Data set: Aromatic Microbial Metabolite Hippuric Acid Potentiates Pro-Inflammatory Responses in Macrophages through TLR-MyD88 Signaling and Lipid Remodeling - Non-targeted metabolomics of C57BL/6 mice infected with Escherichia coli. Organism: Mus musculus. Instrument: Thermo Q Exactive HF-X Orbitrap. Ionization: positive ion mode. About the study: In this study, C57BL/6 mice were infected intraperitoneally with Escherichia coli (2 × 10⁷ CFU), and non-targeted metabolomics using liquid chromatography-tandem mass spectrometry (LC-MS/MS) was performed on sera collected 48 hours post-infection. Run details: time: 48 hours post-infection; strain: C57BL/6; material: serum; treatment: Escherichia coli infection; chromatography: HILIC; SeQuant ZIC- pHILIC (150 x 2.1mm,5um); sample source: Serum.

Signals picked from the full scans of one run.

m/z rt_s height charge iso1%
114.0665 252 2.9e8 - -
162.0765 252 3.7e7 1 6
149.0237 252 7.5e6 - -
151.0969 254 9.0e6 - -
141.0662 257 4.3e7 1 7
115.0698 258 1.8e7 1 1
141.0662 259 4.7e7 1 6
114.0665 261 3.1e8 1 0
115.0698 262 1.4e7 1 2
149.0238 264 7.5e6 - -
210.1149 265 9.5e6 1 5
114.0665 266 2.6e8 - -
212.0956 273 5.4e7 - -
137.0813 274 1.5e7 1 5
149.0238 274 7.8e6 - -
104.0709 275 1.8e7 - -
61.0400 279 1.8e7 - -
166.0728 279 1.1e7 1 6
229.1553 279 9.2e6 - -
61.0400 281 4.8e7 - -
121.0724 281 9.3e6 - -
130.0503 281 7.4e6 1 4
61.0399 284 1.4e8 - -
121.0723 284 5.0e7 - -
61.0399 286 2.0e8 - -
61.0399 288 2.4e8 - -
121.0723 289 1.3e8 - -
61.0399 290 3.2e8 - -
229.1551 290 1.6e7 1 10
102.0665 290 1.2e7 - -
218.1391 290 9.9e6 1 9
61.0399 293 3.6e8 1 2
102.0665 293 1.5e7 - -
61.0399 294 4.0e8 1 1
61.0399 295 3.7e8 1 0
85.1324 297 2.3e7 - -
61.0399 298 4.1e8 1 0
121.0723 299 2.1e8 1 0
102.0665 299 1.7e7 1 3
61.0399 301 3.6e8 1 2
85.1325 301 2.6e7 - -
61.0399 302 4.1e8 1 1
198.0878 302 1.3e7 - -
85.1324 303 3.1e7 - -
102.0665 303 1.5e7 - -
61.0399 304 3.5e8 1 2
121.0723 304 1.6e8 - -
85.1324 304 3.4e7 - -
85.1324 308 4.8e7 - -
61.0399 311 2.2e8 - -
198.0877 311 2.6e7 - -
151.0968 311 7.0e6 - -
85.1324 313 5.7e7 - -
120.0811 315 3.2e7 - -
61.0399 316 2.1e8 - -
168.1234 316 7.1e6 - -
195.1231 316 6.9e6 - -
85.1324 317 8.0e7 - -
120.0811 319 7.0e7 - -
114.0665 319 1.3e7 - -
171.1132 319 7.4e6 - -
85.1324 320 8.6e7 1 3
85.1324 321 8.8e7 1 3
195.1232 321 7.1e6 - -
198.0877 322 4.2e7 1 8
151.0968 322 1.1e7 - -
130.0502 322 9.9e6 - -
85.1324 324 9.8e7 1 2
212.0955 324 3.4e7 - -
166.0866 326 2.2e8 1 0
120.0811 326 9.6e7 1 8
176.1139 326 3.5e7 - -
61.0399 327 1.5e8 1 0
103.0545 327 8.8e6 1 7
85.1324 328 9.2e7 - -
118.0865 328 1.4e7 - -
129.1049 328 1.3e7 - -
167.0900 329 2.1e7 - -
61.0399 330 1.8e8 - -
85.1324 330 9.1e7 - -
198.0878 330 4.2e7 - -
104.0709 330 1.0e7 - -
118.0866 331 2.7e7 1 15
61.0400 333 1.6e8 - -
189.0874 333 4.2e7 - -
120.0811 334 7.8e7 - -
130.0502 334 2.2e7 - -
171.1132 334 8.0e6 - -
61.0400 336 1.7e8 - -
167.0901 336 1.3e7 - -
151.0969 337 9.5e6 - -
61.0400 338 1.7e8 - -
121.0723 338 6.2e7 - -
118.0865 339 2.2e8 - -
118.0866 342 5.2e8 - -
61.0400 342 1.5e8 - -
204.1236 342 3.4e7 - -
276.1017 342 1.4e7 - -
104.0709 343 1.1e7 - -
212.0956 347 3.2e7 - -
229.1552 347 7.7e6 - -
211.0694 347 7.4e6 1 8
118.0865 349 1.2e9 1 0
204.1236 351 1.0e8 - -
189.0875 351 5.9e7 1 8
130.0503 352 2.9e7 - -
84.0447 352 7.1e6 1 4
118.0865 355 2.0e9 1 7
61.0399 357 2.8e7 - -
86.0967 357 1.7e7 - -
204.1235 358 2.4e8 - -
118.0966 358 7.1e6 1 8
85.1324 360 1.3e7 - -
118.0836 360 1.2e7 1 11
119.0836 360 8.9e6 - -
212.0956 361 5.9e7 - -
235.1657 361 3.0e7 1 10
118.0970 361 7.8e6 1 7
132.1022 362 2.2e8 - -
118.0865 363 2.5e9 1 6
139.1194 363 1.9e7 - -
204.1236 364 2.9e8 1 0
104.0709 364 1.6e7 - -
133.1056 365 2.1e7 - -
118.0865 366 2.2e9 - -
132.1023 366 3.7e8 1 0
212.0956 366 9.3e7 - -
205.1269 366 2.7e7 1 4
139.1195 367 3.0e7 - -
194.0850 367 8.9e6 - -
86.0967 369 5.0e7 - -
118.0972 369 7.0e6 - -
132.1023 370 3.6e8 1 0
133.1056 371 2.2e7 1 4
86.0966 372 4.4e7 - -
149.0237 375 7.5e6 - -
61.0400 379 2.3e7 - -
141.1138 379 6.8e6 - -
86.0966 380 4.4e7 - -
104.0709 380 3.2e7 - -
118.0865 381 6.6e8 - -
175.0718 381 7.6e6 - -
149.0237 382 7.9e6 - -
132.1022 385 2.6e8 - -
86.0967 385 5.7e7 - -
104.0709 385 3.2e7 - -
194.0850 385 1.7e7 1 7
171.1132 387 1.5e7 - -
166.0867 387 8.4e6 - -
139.1194 388 5.0e7 - -
92.1105 388 1.3e7 - -
212.0956 389 1.6e8 - -
61.0400 389 2.0e7 - -
149.0238 389 7.6e6 - -
118.0866 390 2.5e8 - -
132.1023 390 2.5e8 1 0
104.0709 391 3.7e7 - -
118.0866 392 2.1e8 - -
248.1498 392 4.4e7 1 11
204.1236 392 1.8e7 - -
141.1138 392 6.8e6 - -
86.0967 395 2.8e7 - -
156.0725 397 4.7e7 - -
175.0718 397 9.4e6 - -
104.0709 399 4.8e7 - -
138.0554 399 3.1e7 - -
61.0400 399 2.2e7 - -
86.0967 399 1.4e7 - -
150.0588 400 1.7e7 1 4
61.0400 401 2.1e7 - -
118.0866 402 8.1e7 - -
194.0851 402 1.4e7 - -
156.0726 404 6.6e7 1 0
138.0553 404 3.4e7 1 7
138.0491 404 9.2e6 - -
190.1079 405 8.6e6 1 7
104.0709 406 1.2e8 - -
104.0709 407 1.7e8 - -
61.0400 408 2.1e7 - -
158.0453 408 1.1e7 1 5
175.0719 409 3.4e7 1 6
104.0709 410 2.1e8 - -
261.1451 411 1.3e7 1 10
104.0709 413 2.6e8 - -
104.0709 416 2.7e8 1 5
118.0866 416 6.3e7 - -
204.0873 416 7.1e6 1 9
204.1348 417 1.6e7 1 7
104.0709 418 2.2e8 1 6
118.0866 418 6.3e7 - -
188.0711 418 4.1e7 1 9
127.0506 419 1.2e7 1 6
295.1294 419 6.8e6 1 16
205.0977 423 6.1e7 1 11
194.0851 425 1.3e7 - -
115.0505 425 1.0e7 - -
118.0865 427 1.3e8 - -
72.0810 427 8.4e6 - -
133.0611 428 5.5e7 1 10
90.0553 429 1.2e7 - -
212.0956 432 2.2e8 1 7
149.0238 432 8.1e6 - -
118.0865 433 4.1e8 1 6
198.1242 433 2.7e7 1 9
194.0851 433 1.4e7 - -
133.0611 434 2.7e8 1 0
130.0867 434 2.7e7 1 6
90.0552 434 2.3e7 1 4
115.0506 435 1.0e8 1 4
116.0710 435 2.2e7 - -
250.1403 435 1.0e7 1 9
133.0611 436 2.7e8 1 5
72.0810 436 3.4e7 - -
124.1004 436 2.6e7 - -
164.0743 436 6.8e6 1 7
115.0506 437 1.1e8 1 4
116.0709 440 2.1e8 - -
122.0846 441 1.1e8 - -
194.0850 442 1.6e7 - -
116.0709 443 6.4e8 1 6
70.0654 444 1.0e7 1 5
116.0709 447 6.2e8 1 6
118.0866 447 4.1e7 - -
104.0709 447 2.8e7 - -
121.0814 447 7.8e6 - -
290.1603 449 5.2e7 1 13
194.0851 449 1.2e7 - -
171.1133 449 1.2e7 - -
116.0709 450 6.7e8 1 6
122.0847 450 2.3e8 1 0
104.0709 450 3.2e7 - -
162.1128 450 9.1e6 - -
171.1693 451 7.3e6 - -
116.0709 452 3.9e8 - -
170.0928 453 3.0e7 - -
116.0709 454 2.8e8 - -
133.0611 454 8.2e6 - -
146.0816 455 1.8e7 1 5
149.0238 455 8.1e6 - -
170.0929 456 6.8e7 1 7
194.0851 456 1.4e7 - -
172.1729 458 1.0e7 - -
149.0239 458 8.3e6 - -
171.1134 459 1.3e7 - -
116.0710 460 7.7e7 - -
169.0362 461 2.2e7 1 5
189.1239 462 1.9e7 1 8
162.1129 465 8.1e8 1 0
171.1694 465 7.2e8 1 6
146.1180 465 7.7e7 - -
163.1162 465 6.4e7 1 3
172.1727 465 5.1e7 1 2
192.1089 467 1.2e7 - -
104.0709 468 5.1e7 - -
136.0761 468 1.2e7 - -
122.0817 468 7.5e6 - -
122.0848 469 1.3e7 - -
418.1576 469 1.1e7 1 16
160.1337 470 2.5e8 1 9
146.1180 472 1.6e8 1 7
104.0709 472 6.7e7 - -
276.1448 472 1.1e7 1 11
182.0817 473 1.3e8 1 10
192.1089 473 4.2e7 - -
136.0761 473 2.3e7 1 8
165.0551 473 2.0e7 1 8
147.1213 473 1.1e7 1 3
123.0444 473 9.4e6 1 8
116.0710 474 1.9e7 - -
118.0866 474 1.3e7 - -
144.1024 476 1.9e7 1 5
153.1589 476 7.5e6 1 5
262.1291 478 3.2e7 1 11
104.0709 480 9.9e7 - -
122.0816 480 1.3e7 - -
194.0851 482 1.2e7 - -
104.0709 483 1.4e8 1 5
259.0931 483 2.0e7 1 10
149.0238 483 8.1e6 1 9
58.0655 485 7.2e6 1 3
175.1083 486 3.6e7 1 7
122.0816 486 2.0e7 1 4
104.0709 487 1.3e8 - -
194.0852 489 9.7e6 - -
306.1552 502 1.8e7 1 13
118.0866 502 1.2e7 - -
149.0238 502 7.8e6 - -
194.0851 503 9.8e6 - -
290.1352 505 2.6e7 1 12
126.0223 505 1.2e7 - -
122.0815 505 1.1e7 - -
104.0709 506 6.2e7 - -
126.0222 506 2.3e7 - -
120.0659 506 8.2e6 - -
118.0866 508 1.9e7 - -
125.0764 508 1.7e7 - -
116.0710 508 7.7e6 - -
198.1242 510 2.2e7 1 9
276.1924 510 1.1e7 1 10
143.0489 511 1.3e7 - -
194.0851 511 9.9e6 - -
241.1300 512 8.4e7 1 12
121.0688 512 1.7e7 - -
128.0181 512 1.3e7 - -
120.0659 513 2.5e7 - -
126.0223 515 5.3e8 1 0
125.0764 515 3.0e7 - -
167.0489 515 8.4e6 1 6
143.0489 516 2.8e7 1 2
132.0771 516 2.2e7 - -
127.0256 516 1.3e7 - -
191.1031 516 1.0e7 1 7
251.0372 517 4.5e7 1 4
126.0223 518 5.1e8 1 0
258.1107 518 3.7e8 1 8
104.1073 518 7.6e6 1 5
133.0741 522 1.4e7 - -
230.0963 523 3.2e8 1 10
127.0329 523 7.0e6 - -
186.1064 524 5.1e7 1 7
132.0770 526 6.9e9 1 4
132.0729 529 1.9e7 - -
361.1657 529 1.3e7 1 13
132.0847 529 1.2e7 - -
90.0552 530 1.1e8 1 3
132.0796 530 6.0e7 1 16
132.0651 530 2.2e7 1 6
132.0902 530 1.6e7 - -
132.0809 530 1.4e7 - -
132.0686 530 1.3e7 - -
133.0803 531 3.4e8 1 1
133.0741 531 8.4e7 1 4
263.1467 531 6.6e7 1 8
132.0800 531 5.2e7 - -
114.0665 531 2.6e7 1 4
133.0803 532 3.2e8 1 10
132.0746 532 6.5e7 1 4
132.0741 532 4.8e7 1 5
132.0894 532 1.9e7 - -
132.0818 532 1.5e7 - -
132.0715 532 1.0e7 - -
230.0963 534 8.5e7 - -
132.0860 534 1.1e7 - -
132.0829 534 7.5e6 - -
132.0676 534 7.4e6 - -
133.0803 535 2.4e8 - -
90.0553 535 1.1e8 - -
104.0709 535 1.1e7 - -
129.0662 535 9.4e6 - -
147.0768 538 9.8e7 - -
130.0504 539 6.8e7 - -
84.0447 540 2.6e7 - -
148.0801 540 2.2e7 - -
212.0956 541 6.7e7 - -
190.0714 542 8.9e6 - -
326.1087 542 6.9e6 1 11
149.0237 543 8.4e6 - -
147.0768 544 1.4e9 1 0
148.0800 544 8.1e7 - -
148.0739 544 1.1e7 1 6
130.0503 547 6.1e8 1 5
84.0447 547 1.4e8 1 4
131.0536 547 3.4e7 1 10
171.0769 547 8.5e6 1 8
147.0768 548 1.6e9 1 6
190.0715 548 1.6e7 1 7
101.0713 548 1.5e7 1 5
102.0553 548 8.5e6 1 5
169.0589 548 7.6e6 1 6
84.0447 550 1.0e8 1 6
175.0719 551 1.3e8 - -
212.0957 551 8.6e7 - -
148.0801 551 5.4e7 - -
194.0851 551 8.0e6 - -
130.0503 552 4.7e8 - -
148.0608 552 7.5e7 1 5
149.0579 552 1.4e7 1 5
90.0553 553 2.4e7 - -
104.0709 553 2.2e7 - -
84.0447 554 3.5e7 - -
176.0752 554 1.1e7 1 3
278.0811 556 8.5e6 1 8
90.0553 557 3.2e7 1 3
222.0801 558 1.4e7 1 8
176.1035 558 8.0e6 1 6
144.0660 559 1.4e7 - -
212.0957 560 1.1e8 - -
104.0710 560 2.5e7 - -
163.0799 560 1.0e7 1 2
132.0772 561 8.3e7 - -
194.0852 561 9.2e6 - -
171.1133 561 7.0e6 - -
184.0739 562 5.9e7 1 5
144.0660 562 3.2e7 1 6
98.0604 562 8.2e6 1 5
176.0559 562 8.0e6 1 7
116.0710 562 7.0e6 1 6
162.0766 563 1.7e8 - -
76.0396 563 9.0e6 - -
149.0238 565 8.9e6 - -
